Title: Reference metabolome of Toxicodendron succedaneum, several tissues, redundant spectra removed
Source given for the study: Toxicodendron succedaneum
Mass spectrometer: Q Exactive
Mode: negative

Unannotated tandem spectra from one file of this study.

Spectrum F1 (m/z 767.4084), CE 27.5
59.0138 1
61.9883 100
71.0138 2
96.9601 2
163.1135 1
169.0148 1
171.1019 2
197.1183 8
207.1028 2
209.1183 13
225.1137 1
227.1284 1
239.1294 1
253.0931 2
273.1711 2

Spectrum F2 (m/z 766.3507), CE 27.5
61.9883 100

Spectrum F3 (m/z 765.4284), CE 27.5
59.0138 8
61.9883 8
69.9969 1
71.0139 2
88.9880 1
101.0244 1
183.1391 6
193.1233 1
211.1339 100
212.1372 7
235.0826 1
253.0931 3
429.2136 2
447.2234 10
448.2256 1
623.3453 3
641.3538 3

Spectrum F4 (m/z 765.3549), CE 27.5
60.9931 18
61.9884 2
87.0087 1
88.0041 3
88.9881 100
89.0245 16
89.9914 1

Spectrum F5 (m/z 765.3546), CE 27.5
59.0137 1
60.9930 16
61.9883 5
71.0138 1
78.9590 1
87.0087 1
88.0041 2
88.9880 100
89.0244 9
89.9915 1
171.1031 1
207.1027 1
221.1176 1
223.1342 3
225.1130 1

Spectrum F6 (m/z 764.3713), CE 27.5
61.9883 100
88.9881 2

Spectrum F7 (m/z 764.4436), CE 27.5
61.9883 100
79.9573 1
80.9652 7
94.9810 2
164.9864 1
225.0072 2

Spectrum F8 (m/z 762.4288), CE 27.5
61.9883 100

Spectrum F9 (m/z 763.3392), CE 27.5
60.9931 18
88.9881 100
89.0245 2
89.9913 1
209.1181 2
211.1340 1

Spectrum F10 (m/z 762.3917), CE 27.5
61.9883 100
88.9881 2

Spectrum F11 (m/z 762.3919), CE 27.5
61.9883 100
88.9880 3

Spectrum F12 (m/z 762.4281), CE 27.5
61.9883 100
79.9573 1
80.9652 8
94.9809 2
164.9862 1
225.0075 2

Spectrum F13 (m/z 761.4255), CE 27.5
61.9884 92
73.0152 9
78.9592 20
209.1181 68
227.1289 14
235.0814 10
253.0918 9
255.2321 20
279.2327 100
280.2359 13
327.2174 11
375.6923 8
379.9415 8
761.4258 27

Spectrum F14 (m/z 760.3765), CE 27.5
61.9883 100

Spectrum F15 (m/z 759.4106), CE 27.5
61.9883 100
78.9591 68
152.9955 43
171.1030 11
199.1338 15
209.1184 35
227.1301 54
253.0923 11
255.2321 20
277.2170 75
279.2307 10
351.8582 11
447.2159 17
463.2149 22
545.2428 13
614.5580 11
685.7488 11
723.4315 17

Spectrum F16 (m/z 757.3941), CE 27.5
61.9884 89
70.9202 15
70.9234 20
71.0140 18
78.9591 100
115.9174 13
138.0386 14
152.9960 61
172.8814 13
207.1024 28
209.1168 15
225.1129 46
277.2180 42
293.2135 17
295.2278 15
445.2036 22
461.2014 24
721.4243 20

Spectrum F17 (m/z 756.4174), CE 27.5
59.0138 1
61.9883 100
78.9591 2

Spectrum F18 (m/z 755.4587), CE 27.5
59.0139 4
61.9883 18
71.0139 6
78.9590 15
81.0346 3
83.0500 4
89.0244 3
152.9959 7
209.1183 100
210.1219 7
227.1293 11
235.0815 3
253.0929 9
277.2174 70
278.2209 8
293.2130 5
309.2076 3
445.2007 3

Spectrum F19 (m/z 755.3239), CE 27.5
59.0138 3
61.9883 100
71.0138 5
79.9573 3
80.9651 4
96.9601 5
99.0089 2
109.0659 3
181.1236 3
207.1024 8
209.1183 13
211.1343 2
225.1130 12
243.1236 3
253.0932 2
461.2043 3
669.3126 3
687.3239 5

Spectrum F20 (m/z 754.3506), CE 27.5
61.9883 100

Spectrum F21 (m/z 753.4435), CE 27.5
59.0138 20
61.9883 26
71.0139 4
78.9590 5
80.9652 4
101.0245 3
151.1130 3
169.1231 4
197.1182 82
198.1215 5
207.1031 3
235.0813 6
253.0926 11
255.2338 5
277.2170 100
278.2207 11
415.1998 2
433.2070 2

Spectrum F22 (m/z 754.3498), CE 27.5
61.9883 100
80.9651 1
96.9601 2
209.1186 3

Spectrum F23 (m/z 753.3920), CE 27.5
59.0139 2
61.9883 100
71.0138 6
79.9575 1
80.9652 3
96.9603 3
109.0659 2
125.0246 1
163.1127 1
171.1029 2
181.1236 1
207.1028 4
209.1184 10
225.1131 4
227.1296 1
461.2052 1
721.3693 1

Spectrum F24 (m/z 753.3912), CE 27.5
59.0138 2
61.9883 100
71.0139 6
79.9574 2
80.9169 4
80.9652 9
94.9808 2
96.9601 4
109.0663 1
163.1132 2
171.1030 2
207.1025 4
209.1182 13
211.1344 2
225.0069 2
225.1134 4
227.1296 2
721.3672 2

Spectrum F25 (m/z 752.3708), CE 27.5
61.9883 100
69.1489 1

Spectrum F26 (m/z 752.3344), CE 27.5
61.9883 100

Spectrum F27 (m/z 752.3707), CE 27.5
61.9883 100
171.1028 1
209.1182 4

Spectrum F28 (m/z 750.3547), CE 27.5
61.9883 100
209.1182 2

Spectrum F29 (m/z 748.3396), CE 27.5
61.9883 100

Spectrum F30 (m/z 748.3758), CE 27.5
61.9883 100
255.2324 2

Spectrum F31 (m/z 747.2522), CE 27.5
59.0138 100
61.9882 4
78.9589 3
255.2331 8
281.2486 3
455.1728 3
473.1807 5
496.1382 3
512.1336 12
513.1373 3
526.1494 14
527.1535 6
601.1936 5
614.2015 77
615.2043 25
646.1899 10
687.2307 7
747.2519 56

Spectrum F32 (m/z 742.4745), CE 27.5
61.9883 100
78.9591 5
152.9956 3
277.2169 1
278.2227 1
281.2483 3
295.2285 1
447.2160 1

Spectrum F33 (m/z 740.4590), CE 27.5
61.9883 100
78.9590 6
152.9959 6
171.1030 1
293.2130 2
311.2233 1
447.2140 1

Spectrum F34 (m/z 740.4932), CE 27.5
61.9883 100
679.4999 1
680.5058 3
740.4929 1

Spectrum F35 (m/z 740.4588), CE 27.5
61.9883 100
78.9590 5
152.9960 3
197.1183 1
225.1134 1
255.2331 1
277.2177 2
295.2284 1
505.2586 1

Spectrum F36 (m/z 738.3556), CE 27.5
61.9883 100
80.9653 1
96.9601 2

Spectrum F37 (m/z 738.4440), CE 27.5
59.0138 9
61.9883 100
71.0138 1
78.9591 8
152.9960 6
171.1027 2
207.1037 1
209.1188 2
225.1145 2
255.2338 1
277.2161 3
279.2335 3
293.2130 1
311.2238 2

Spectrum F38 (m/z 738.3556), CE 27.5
61.9883 100
71.0138 1
79.9574 1
80.9651 2
96.9602 2

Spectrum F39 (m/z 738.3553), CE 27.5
61.9883 100
69.2947 1

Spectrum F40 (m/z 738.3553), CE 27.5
61.9883 100

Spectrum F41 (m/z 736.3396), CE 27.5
61.9883 100

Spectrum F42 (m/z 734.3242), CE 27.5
61.9883 100

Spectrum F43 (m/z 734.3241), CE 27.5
61.9883 100

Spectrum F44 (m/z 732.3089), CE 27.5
61.9883 100

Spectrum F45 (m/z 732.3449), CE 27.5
61.9883 100

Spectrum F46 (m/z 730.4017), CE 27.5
61.9883 100

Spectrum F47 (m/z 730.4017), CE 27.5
61.9883 100

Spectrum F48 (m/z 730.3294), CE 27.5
61.9883 100

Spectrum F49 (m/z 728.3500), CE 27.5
61.9883 100

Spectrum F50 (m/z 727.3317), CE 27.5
59.0137 5
61.9883 7
71.0137 3
96.9602 3
101.0244 3
125.0242 5
169.0141 6
201.1132 29
209.1181 100
210.1214 8
227.1287 23
235.0816 4
253.0925 8
301.0005 2
437.2048 2
445.2076 12
673.3393 3
727.3309 19

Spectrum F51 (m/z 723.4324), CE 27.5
59.0138 11
71.0139 5
89.0246 4
101.0243 4
183.1391 5
195.1389 4
209.1183 83
210.1215 6
211.1339 100
212.1373 7
227.1290 9
253.0929 20
275.2014 5
277.2172 42
278.2211 5
293.2123 62
294.2154 6
447.2245 5

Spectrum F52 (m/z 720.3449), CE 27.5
61.9883 100

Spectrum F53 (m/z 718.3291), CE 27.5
61.9883 100

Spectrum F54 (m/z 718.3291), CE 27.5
61.9883 100
211.1345 1

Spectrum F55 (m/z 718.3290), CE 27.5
61.9883 100
209.1183 3
273.1706 3

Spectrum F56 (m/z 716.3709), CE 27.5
61.9883 100

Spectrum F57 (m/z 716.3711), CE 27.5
61.9883 100

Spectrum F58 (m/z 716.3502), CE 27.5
61.9883 100
171.1028 6
172.1062 2
289.1818 1

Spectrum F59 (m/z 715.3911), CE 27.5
59.0138 4
61.9883 100
71.0138 3
89.0244 2
101.0243 2
125.0972 4
169.0140 3
171.1026 55
172.1061 3
185.1185 2
187.0977 3
209.1184 5
211.1334 4
223.1337 2
245.1909 4
253.0929 5
289.1810 12
307.1912 9

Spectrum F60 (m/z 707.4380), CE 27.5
59.0139 5
71.0138 3
78.9591 14
109.0658 3
152.9960 17
163.1129 3
183.1391 6
207.1030 7
211.1341 100
212.1374 7
225.1134 10
235.0826 4
253.0931 10
277.2173 100
278.2211 11
453.1531 17
454.1565 3
689.3670 11
